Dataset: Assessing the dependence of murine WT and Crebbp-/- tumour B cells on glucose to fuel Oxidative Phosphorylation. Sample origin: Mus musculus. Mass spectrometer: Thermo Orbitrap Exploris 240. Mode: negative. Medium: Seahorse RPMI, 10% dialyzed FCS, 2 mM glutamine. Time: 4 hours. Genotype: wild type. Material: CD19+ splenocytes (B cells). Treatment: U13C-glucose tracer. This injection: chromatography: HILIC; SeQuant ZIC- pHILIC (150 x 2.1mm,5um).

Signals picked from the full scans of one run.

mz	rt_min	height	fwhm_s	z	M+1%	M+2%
106.041	0.17	2.1e5	5	-	-	-
76.988	0.20	6.5e4	7	-	-	-
165.058	0.40	1.1e5	14	-	-	-
106.041	0.41	1.4e5	4	-	-	-
79.957	0.46	9.0e4	10	-	-	-
166.057	0.51	1.3e5	4	-	-	-
165.058	0.54	1.0e5	16	-	-	-
166.051	0.60	6.3e4	16	-	-	-
116.929	0.62	2.2e5	23	-	-	-
194.906	0.63	1.6e5	25	-	-	-
106.041	0.67	1.1e5	7	-	-	-
165.058	0.73	1.1e5	5	-	-	-
73.030	0.78	4.6e5	6	-	-	-
165.058	0.81	1.0e5	15	-	-	-
166.050	0.81	6.3e4	56	-	-	-
79.957	0.84	7.8e4	26	-	-	-
73.030	0.87	4.7e5	8	-	-	-
141.021	0.91	3.9e4	28	-	-	-
73.030	1.02	4.9e5	8	-	-	-
76.988	1.02	7.0e4	11	-	-	-
106.041	1.03	1.7e5	9	-	-	-
79.957	1.07	7.2e4	11	-	-	-
166.051	1.11	5.5e4	9	-	-	-
72.009	1.15	6.0e4	73	-	-	-
166.050	1.15	5.2e4	28	-	-	-
841.503	1.16	8.2e4	10	1	47	-
592.364	1.16	4.8e4	5	-	-	-
771.519	1.18	5.2e5	14	-	-	-
795.519	1.18	3.9e5	14	1	38	29
769.503	1.18	3.3e5	15	1	47	-
793.503	1.18	3.0e5	15	1	54	-
819.520	1.18	2.8e5	10	1	47	-
821.535	1.18	2.2e5	10	-	-	-
753.539	1.18	1.5e5	6	1	36	-
823.550	1.18	1.4e5	8	-	-	-
845.535	1.18	1.2e5	14	1	61	-
98.507	1.18	9.4e4	4	-	-	-
750.527	1.18	8.9e4	5	-	-	-
856.510	1.18	5.6e4	5	-	-	-
865.503	1.18	4.0e4	4	-	-	-
869.532	1.18	3.5e4	6	-	-	-
817.503	1.19	2.6e5	14	1	47	-
416.761	1.19	2.4e5	9	2	51	-
745.503	1.19	1.4e5	17	-	-	-
891.570	1.19	1.2e5	14	-	-	-
666.060	1.19	9.2e4	8	1	45	-
848.545	1.19	5.7e4	4	-	-	-
179.035	1.19	3.5e4	9	-	-	-
806.498	1.21	5.6e5	10	1	48	-
838.563	1.21	5.3e5	9	1	57	-
860.528	1.21	4.7e5	10	1	24	-
465.304	1.21	2.7e5	12	1	30	-
808.514	1.21	2.6e5	8	1	56	-
784.514	1.21	2.2e5	9	-	-	-
869.554	1.21	1.9e5	11	1	50	-
404.761	1.21	1.8e5	7	2	51	-
392.761	1.21	1.7e5	6	-	-	-
759.501	1.21	1.4e5	9	-	-	-
92.726	1.21	1.4e5	7	-	-	-
881.518	1.21	9.4e4	8	1	57	-
90.059	1.21	8.1e4	6	-	-	-
92.838	1.21	6.9e4	6	-	-	-
87.393	1.21	6.8e4	6	-	-	-
557.457	1.21	4.0e4	4	-	-	-
90.171	1.21	3.9e4	4	-	-	-
760.513	1.22	3.2e5	10	1	38	-
587.385	1.22	3.1e5	7	2	71	-
861.553	1.22	2.9e5	8	1	57	20
833.518	1.22	1.9e5	8	-	-	-
832.514	1.22	1.7e5	9	-	-	-
792.556	1.22	1.3e5	4	-	-	-
798.539	1.22	5.9e4	8	-	-	-
115.007	1.22	3.8e4	44	-	-	-
773.534	1.24	5.6e5	15	-	-	-
782.498	1.24	2.4e5	9	1	53	-
732.482	1.24	8.5e4	8	-	-	-
417.769	1.24	7.6e4	6	-	-	-
655.422	1.25	6.0e5	15	-	-	-
788.523	1.25	3.1e5	16	-	-	-
758.498	1.25	3.0e5	10	-	-	-
681.296	1.25	2.6e5	13	-	-	-
775.548	1.25	2.5e5	16	1	73	-
82.946	1.25	9.0e4	16	-	-	-
785.517	1.25	8.8e4	6	-	-	-
283.252	1.27	6.3e5	9	1	16	-
293.180	1.27	5.3e5	11	1	14	-
250.145	1.27	4.8e5	9	1	19	-
749.533	1.27	4.7e5	15	-	-	-
772.528	1.27	4.5e5	19	-	-	-
353.200	1.27	2.3e5	11	-	-	-
769.550	1.27	1.6e5	15	-	-	-
653.301	1.27	1.5e5	14	-	-	-
307.195	1.27	1.4e5	12	-	-	-
300.939	1.27	1.4e5	5	-	-	-
736.492	1.27	9.1e4	16	-	-	-
291.200	1.27	8.0e4	10	-	-	-
595.382	1.27	7.9e4	6	-	-	-
866.555	1.28	4.5e5	16	1	54	-
279.233	1.28	2.2e5	12	-	-	-
340.203	1.28	1.9e5	10	-	-	-
